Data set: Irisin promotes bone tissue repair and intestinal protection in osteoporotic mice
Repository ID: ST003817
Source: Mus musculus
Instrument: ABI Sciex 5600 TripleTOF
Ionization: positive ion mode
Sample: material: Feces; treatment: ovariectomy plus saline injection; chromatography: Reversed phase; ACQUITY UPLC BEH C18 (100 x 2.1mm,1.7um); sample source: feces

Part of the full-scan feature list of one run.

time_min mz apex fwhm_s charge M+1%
0.76 245.9547 8.3e5 3 - -
0.76 195.6158 8.2e5 3 - -
0.76 123.5945 7.9e5 5 - -
0.76 178.0090 7.1e5 3 - -
0.76 304.0800 6.9e5 3 - -
0.77 120.1021 5.7e6 5 - -
0.77 303.1555 5.4e6 4 - -
0.77 152.0223 5.2e6 3 - -
0.77 280.0926 4.6e6 4 - -
0.77 169.0586 3.5e6 4 - -
0.77 194.1026 2.9e6 5 - -
0.77 181.0586 2.3e6 3 - -
0.77 249.0376 2.2e6 4 - -
0.77 234.1340 2.1e6 7 - -
0.77 185.0327 2.1e6 3 - -
0.77 192.1233 1.9e6 6 - -
0.77 197.0326 1.9e6 3 - -
0.77 191.1757 1.8e6 3 - -
0.77 273.1216 1.6e6 3 - -
0.77 205.1549 1.5e6 4 - -
0.77 333.1660 1.5e6 4 - -
0.77 152.0320 1.4e6 4 - -
0.77 137.0711 1.4e6 5 - -
0.77 169.0975 1.2e6 7 - -
0.77 126.0528 1.2e6 3 - -
0.77 163.9780 1.1e6 3 - -
0.77 174.1181 1.1e6 4 - -
0.77 359.1926 1.0e6 3 - -
0.77 235.2020 1.0e6 3 - -
0.77 165.0635 9.4e5 4 - -
0.77 238.0455 8.7e5 3 - -
0.79 154.0589 7.0e6 4 - -
0.79 274.0903 7.0e6 4 - -
0.79 203.1507 5.1e6 3 - -
0.79 134.0449 5.0e6 15 - -
0.79 86.0606 4.9e6 4 - -
0.79 87.0446 4.7e6 4 - -
0.79 360.1384 4.7e6 3 - -
0.79 233.0636 4.6e6 5 - -
0.79 164.0919 4.0e6 5 - -
0.79 331.1504 3.9e6 4 - -
0.79 224.1132 3.3e6 4 - -
0.79 188.0355 3.1e6 3 - -
0.79 290.0644 3.1e6 3 - -
0.79 177.0872 3.0e6 5 - -
0.79 199.1079 2.8e6 7 - -
0.79 102.0918 2.8e6 11 - -
0.79 237.1812 2.2e6 3 - -
0.79 222.0201 2.1e6 5 - -
0.79 361.1606 2.0e6 4 - -
0.79 354.0777 1.9e6 3 - -
0.79 289.1510 1.6e6 3 - -
0.79 263.1244 1.5e6 7 - -
0.79 76.0400 1.5e6 7 - -
0.79 376.1118 1.4e6 3 - -
0.79 304.1007 1.4e6 5 - -
0.79 243.1455 1.3e6 5 - -
0.79 145.0974 1.3e6 5 - -
0.79 253.1292 1.2e6 3 - -
0.79 263.0741 1.2e6 3 - -
0.79 370.0517 1.1e6 3 - -
0.79 131.5424 1.1e6 9 - -
0.79 290.0849 9.9e5 3 - -
0.79 149.0577 8.9e5 3 - -
0.79 288.1058 8.8e5 3 - -
0.79 117.1025 8.6e5 3 - -
0.79 351.0696 7.7e5 5 - -
0.80 133.0740 5.1e6 4 - -
0.80 282.1188 4.6e6 6 - -
0.80 191.1028 4.4e6 4 - -
0.80 258.1103 4.3e6 6 - -
0.80 175.0715 4.3e6 5 - -
0.80 127.0503 4.0e6 5 - -
0.80 422.1064 3.4e6 4 - -
0.80 309.1297 3.0e6 5 - -
0.80 192.0868 2.3e6 9 - -
0.80 328.1063 2.2e6 5 - -
0.80 115.0869 2.2e6 5 - -
0.80 122.5372 2.1e6 6 - -
0.80 302.0850 2.0e6 4 - -
0.80 88.0399 2.0e6 15 - -
0.80 129.0661 1.8e6 4 - -
0.80 238.0926 1.7e6 11 - -
0.80 231.1456 1.5e6 5 - -
0.80 111.0556 1.5e6 6 - -
0.80 279.1556 1.4e6 10 - -
0.80 115.0635 1.3e6 3 - -
0.80 255.0977 1.3e6 3 - -
0.80 272.1721 1.2e6 4 - -
0.80 296.1344 1.1e6 6 - -
0.80 207.0978 1.1e6 4 - -
0.80 99.0439 9.4e5 3 - -
0.80 235.0930 9.3e5 3 - -
0.80 326.0312 8.3e5 3 - -
0.81 406.1323 7.1e6 4 1 21
0.81 157.0973 5.4e6 4 - -
0.81 235.1655 4.6e6 3 - -
0.81 308.1457 3.9e6 5 - -
0.81 149.1306 3.6e6 3 - -
0.81 348.0699 3.4e6 5 - -
0.81 183.1131 3.4e6 5 - -
0.81 113.0713 3.4e6 5 - -
0.81 276.1195 3.4e6 4 - -
0.81 323.1452 2.8e6 4 - -
0.81 375.1766 2.7e6 3 - -
0.81 126.0664 2.6e6 3 - -
0.81 119.0836 2.5e6 6 - -
0.81 138.0527 2.3e6 4 - -
0.81 206.0461 2.1e6 3 - -
0.81 251.1969 2.0e6 3 - -
0.81 263.1970 1.8e6 3 - -
0.81 268.1033 1.7e6 11 - -
0.81 218.1138 1.4e6 7 - -
0.81 277.0900 1.3e6 3 - -
0.81 255.1456 1.3e6 5 - -
0.81 139.5311 1.1e6 5 - -
0.81 245.0763 7.1e5 3 - -
0.82 345.1661 5.0e6 4 - -
0.82 369.1509 3.6e6 4 - -
0.82 262.0926 3.3e6 5 - -
0.82 126.0222 3.1e6 19 - -
0.82 131.1180 3.1e6 4 - -
0.82 130.6023 2.7e6 3 - -
0.82 293.1348 2.6e6 6 - -
0.82 269.1247 2.3e6 3 - -
0.82 232.1295 2.3e6 5 - -
0.82 98.0605 1.9e6 7 - -
0.82 172.0718 1.7e6 5 - -
0.82 287.1606 1.7e6 5 - -
0.82 384.1506 1.6e6 4 - -
0.82 117.0681 1.6e6 3 - -
0.82 87.5347 1.3e6 5 - -
0.82 282.0491 1.2e6 3 - -
0.83 144.0657 5.3e6 10 - -
0.83 212.1033 5.2e6 4 - -
0.83 292.1030 5.1e6 12 - -
0.83 215.1030 4.9e6 4 - -
0.83 278.1239 4.5e6 4 - -
0.83 220.0819 4.0e6 13 - -
0.83 205.1185 3.9e6 4 - -
0.83 167.0929 3.4e6 3 - -
0.83 202.0824 3.4e6 3 - -
0.83 320.1457 2.9e6 5 - -
0.83 185.0924 2.4e6 5 - -
0.83 260.1974 2.3e6 3 - -
0.83 337.1611 2.2e6 5 - -
0.83 322.1611 2.2e6 3 - -
0.83 271.1293 2.1e6 5 - -
0.83 236.1495 2.1e6 5 - -
0.83 233.0426 2.0e6 7 - -
0.83 202.6233 2.0e6 3 - -
0.83 205.0822 2.0e6 5 - -
0.83 83.0497 1.7e6 4 - -
0.83 321.1298 1.6e6 16 - -
0.83 335.0953 1.6e6 9 - -
0.83 339.1764 1.5e6 3 - -
0.83 150.0767 1.5e6 10 - -
0.83 249.1086 1.5e6 5 - -
0.83 305.0847 1.3e6 11 - -
0.83 125.0712 1.3e6 3 - -
0.83 291.1190 1.3e6 5 - -
0.83 293.1709 1.2e6 5 - -
0.83 256.0819 1.1e6 5 - -
0.83 261.1085 1.1e6 5 - -
0.84 203.1028 7.3e6 3 - -
0.84 146.0925 7.1e6 3 - -
0.84 174.0763 7.0e6 4 - -
0.84 290.1351 6.4e6 3 - -
0.84 216.1233 5.8e6 3 - -
0.84 232.1184 5.8e6 3 - -
0.84 294.1188 5.7e6 3 - -
0.84 230.1138 5.7e6 3 - -
0.84 217.1187 5.6e6 3 - -
0.84 168.1133 5.2e6 3 - -
0.84 178.1440 5.1e6 3 - -
0.84 231.1706 5.1e6 3 - -
0.84 283.1406 4.7e6 3 - -
0.84 123.0555 4.6e6 3 - -
0.84 213.1237 4.4e6 6 - -
0.84 260.1610 4.1e6 3 - -
0.84 229.1187 4.0e6 7 - -
0.84 241.1187 3.9e6 4 - -
0.84 217.1550 3.8e6 3 - -
0.84 219.0979 3.7e6 5 - -
0.84 217.1300 3.5e6 3 - -
0.84 184.0719 3.2e6 3 - -
0.84 302.1216 3.2e6 5 - -
0.84 285.1450 3.1e6 3 - -
0.84 176.1283 3.1e6 7 - -
0.84 255.1345 3.1e6 5 - -
0.84 305.1348 3.0e6 5 - -
0.84 307.1505 2.9e6 4 - -
0.84 206.1026 2.8e6 9 - -
0.84 158.0815 2.7e6 5 - -
0.84 277.1399 2.6e6 6 - -
0.84 201.0873 2.5e6 5 - -
0.84 174.0876 2.5e6 4 - -
0.84 335.1454 2.3e6 4 - -
0.84 129.1024 2.2e6 5 - -
0.84 206.1390 2.2e6 3 - -
0.84 286.1400 2.2e6 4 - -
0.84 170.0814 2.1e6 3 - -
0.84 202.1077 2.1e6 3 - -
0.84 96.0449 2.0e6 7 - -
0.84 231.1343 2.0e6 4 - -
0.84 261.1449 2.0e6 3 - -
0.84 257.1137 2.0e6 4 - -
0.84 158.0927 1.9e6 5 - -
0.84 159.1129 1.9e6 7 - -
0.84 195.1236 1.9e6 3 - -
0.84 216.0983 1.9e6 4 - -
0.84 442.1924 1.9e6 4 - -
0.84 166.1206 1.8e6 3 - -
0.84 287.1242 1.8e6 5 - -
0.84 242.1138 1.8e6 6 - -
0.84 258.1452 1.7e6 6 - -
0.84 247.1656 1.5e6 4 - -
0.84 153.1023 1.5e6 3 - -
0.84 277.1037 1.5e6 5 - -
0.84 274.1402 1.5e6 4 - -
0.84 273.1086 1.2e6 5 - -
0.84 248.1243 1.2e6 6 - -
0.84 260.1136 1.2e6 5 - -
0.84 272.1246 1.1e6 3 - -
0.84 99.0444 1.0e6 7 - -
0.84 365.1559 9.4e5 5 - -
0.84 142.0864 9.0e5 5 - -
0.85 202.1803 7.0e6 2 - -
0.85 247.1293 6.9e6 3 - -
0.85 174.1127 6.4e6 4 - -
0.85 275.1242 6.1e6 3 - -
0.85 84.0813 6.1e6 4 - -
0.85 231.0981 6.1e6 3 - -
0.85 197.1288 5.9e6 3 - -
0.85 158.1177 5.9e6 3 - -
0.85 227.1392 5.2e6 3 - -
0.85 228.0983 5.1e6 3 - -
0.85 128.0708 4.9e6 9 - -
0.85 166.0726 4.9e6 2 - -
0.85 155.0816 4.7e6 3 - -
0.85 233.1136 4.5e6 3 - -
0.85 168.0658 4.2e6 6 - -
0.85 277.2127 4.2e6 3 - -
0.85 274.1036 3.8e6 3 - -
0.85 264.1082 3.8e6 5 - -
0.85 227.1031 3.8e6 3 - -
0.85 171.1493 3.8e6 3 - -
0.85 203.1392 3.7e6 3 - -
0.85 304.1506 3.7e6 6 - -
0.85 260.1245 3.4e6 3 - -
0.85 229.1549 3.3e6 3 - -
0.85 264.1445 3.0e6 3 - -
0.85 351.1766 2.9e6 5 - -
0.85 244.1297 2.8e6 3 - -
0.85 314.0850 2.8e6 3 - -
0.85 276.1083 2.8e6 5 - -
0.85 190.1189 2.7e6 3 - -
0.85 254.1136 2.7e6 4 - -
0.85 215.1394 2.6e6 2 - -
0.85 171.1129 2.3e6 3 - -
0.85 225.1237 2.3e6 4 - -
0.85 172.0970 2.3e6 4 - -
0.85 123.0919 2.2e6 3 - -
0.85 156.0657 1.9e6 4 - -
0.85 239.1504 1.8e6 3 - -
0.85 286.0902 1.7e6 7 - -
0.85 245.1500 1.6e6 3 - -
0.85 184.0599 1.6e6 7 - -
0.85 345.0796 1.4e6 3 - -
0.85 220.1183 1.3e6 7 - -
0.85 208.1182 1.3e6 7 - -
0.85 324.1297 1.3e6 4 - -
0.85 288.1196 1.3e6 3 - -
0.85 200.1031 1.2e6 3 - -
0.85 100.0398 9.6e5 11 - -
0.86 312.1115 6.6e6 4 1 15
0.86 174.1239 5.6e6 3 - -
0.86 258.0953 3.3e6 5 - -
0.86 194.1178 3.0e6 3 - -
0.86 344.1346 2.4e6 3 - -
0.86 241.1549 1.3e6 3 - -
0.86 256.0931 1.3e6 4 - -
0.87 153.0408 3.7e6 5 - -
0.87 374.1062 1.7e6 3 - -
0.87 233.1499 1.6e6 9 - -
0.87 284.0745 9.6e5 3 - -
0.87 198.0434 8.1e5 15 - -
0.88 101.0036 6.1e6 9 - -
0.88 165.0548 5.0e6 3 - -
0.88 104.0533 4.7e6 4 - -
0.88 101.0312 3.3e6 9 - -
0.88 242.0429 3.3e6 6 - -
0.88 136.0757 3.1e6 4 - -
0.88 217.1051 2.7e6 8 - -
0.88 159.0280 2.7e6 6 - -
0.88 198.0377 1.7e6 3 - -
0.88 173.0786 1.3e6 7 - -
0.88 228.0845 1.2e6 7 - -
0.88 175.0020 1.1e6 5 - -
0.88 142.1592 9.3e5 7 - -
0.88 240.0855 9.3e5 7 - -
0.88 112.5390 8.5e5 7 - -
0.88 422.1063 7.2e5 3 - -
0.90 100.1125 6.7e6 5 - -
0.90 192.1386 6.0e6 6 1 13
0.90 80.0212 2.0e6 12 - -
0.90 213.0599 7.2e5 3 - -
0.91 128.1436 2.1e6 7 - -
0.91 220.0254 1.0e6 13 - -
0.91 95.0444 7.3e5 10 - -
0.92 294.1551 3.9e6 5 - -
0.92 316.1009 1.5e6 7 - -
0.92 113.0002 1.4e6 17 - -
0.92 276.1446 8.2e5 5 - -
0.92 129.0661 7.2e5 17 - -
0.93 109.0199 2.4e6 17 - -
0.93 92.0260 8.1e5 6 - -
0.93 203.1506 7.6e5 9 - -
0.94 212.0533 4.1e6 4 - -
0.94 190.0714 2.7e6 5 - -
0.94 99.0445 8.0e5 3 - -
0.94 228.0272 7.3e5 4 - -
0.94 148.0669 6.9e5 7 - -
0.95 140.0344 9.5e5 6 - -
0.97 154.9904 1.5e6 13 - -
0.97 91.0280 8.0e5 15 - -
0.97 90.0919 7.5e5 17 - -
0.98 130.5259 1.2e6 13 - -
0.98 100.0147 9.6e5 15 - -
0.98 177.9580 7.1e5 11 - -
1.01 148.1285 8.0e5 9 - -
1.02 145.0354 1.7e6 11 - -
1.02 110.0204 1.7e6 11 - -
1.02 139.5311 1.3e6 11 - -
1.02 97.9919 1.1e6 15 - -
1.02 167.0131 1.1e6 13 - -
1.02 95.5235 7.3e5 10 - -
1.02 172.9567 7.0e5 11 - -
1.03 151.0391 1.9e6 14 - -
1.03 89.5073 1.7e6 12 - -
1.03 99.5127 7.8e5 13 - -
1.05 113.9641 6.5e6 12 - -
1.06 120.0239 1.0e6 10 - -
1.07 182.9855 3.3e6 13 - -
1.07 205.1955 2.0e6 109 1 16
1.07 151.1119 6.9e5 17 - -
1.09 128.9510 2.1e6 11 - -
1.09 172.9773 2.0e6 10 - -
1.09 122.0195 1.1e6 10 - -
1.09 145.1225 9.5e5 65 - -
1.09 155.1069 7.7e5 17 - -
1.11 183.0808 2.8e6 24 - -
1.11 97.5121 1.3e6 16 - -
1.11 159.9694 1.2e6 9 - -
1.11 88.5068 1.2e6 16 - -
1.11 130.9667 1.0e6 8 - -
1.13 158.9615 1.2e6 7 - -
1.13 129.1277 1.1e6 64 - -
1.13 162.9738 9.1e5 17 - -
1.14 223.0641 6.7e6 34 - -
1.14 115.1121 5.7e6 51 1 7
1.14 221.1541 4.4e6 85 - -
1.14 89.0603 3.0e6 49 - -
1.14 371.1018 2.8e6 40 1 28
1.14 297.0830 1.6e6 17 - -
1.14 299.0622 1.4e6 40 - -
1.14 281.0516 1.3e6 44 - -
1.14 178.9463 1.3e6 6 - -
1.14 97.1017 1.3e6 54 - -
1.14 157.0355 1.2e6 5 - -
1.14 129.0912 9.6e5 202 - -
1.14 203.1798 9.1e5 17 - -
1.14 101.0966 7.2e5 7 - -
1.14 117.0550 6.9e5 14 - -
1.15 186.0876 4.5e6 5 - -
1.15 91.0395 2.7e6 41 - -
1.15 111.0444 1.1e6 96 - -
1.15 271.2636 1.0e6 40 - -
1.15 178.0501 8.0e5 17 - -
1.15 519.1396 7.8e5 14 - -
1.16 173.0924 4.3e6 5 - -
1.16 154.0976 2.6e6 6 - -
1.16 176.0556 2.1e6 5 - -
1.16 85.0290 1.7e6 51 - -
1.16 97.0289 1.5e6 24 - -
1.16 103.0394 9.2e5 40 - -
1.17 232.1184 7.3e6 3 - -
1.17 275.1243 7.3e6 4 - -
1.17 231.0980 6.6e6 3 - -
1.17 273.0847 5.6e6 3 - -
1.17 155.0817 5.6e6 3 - -
1.17 118.1229 5.3e6 4 - -
1.17 128.0708 5.2e6 4 - -
1.17 260.1246 5.1e6 3 - -
1.17 175.1081 4.8e6 4 - -
1.17 168.0658 4.7e6 4 - -
1.17 84.0814 4.5e6 6 - -
1.17 290.1352 4.4e6 4 - -
1.17 254.1138 4.4e6 3 - -
1.17 170.0814 4.2e6 4 - -
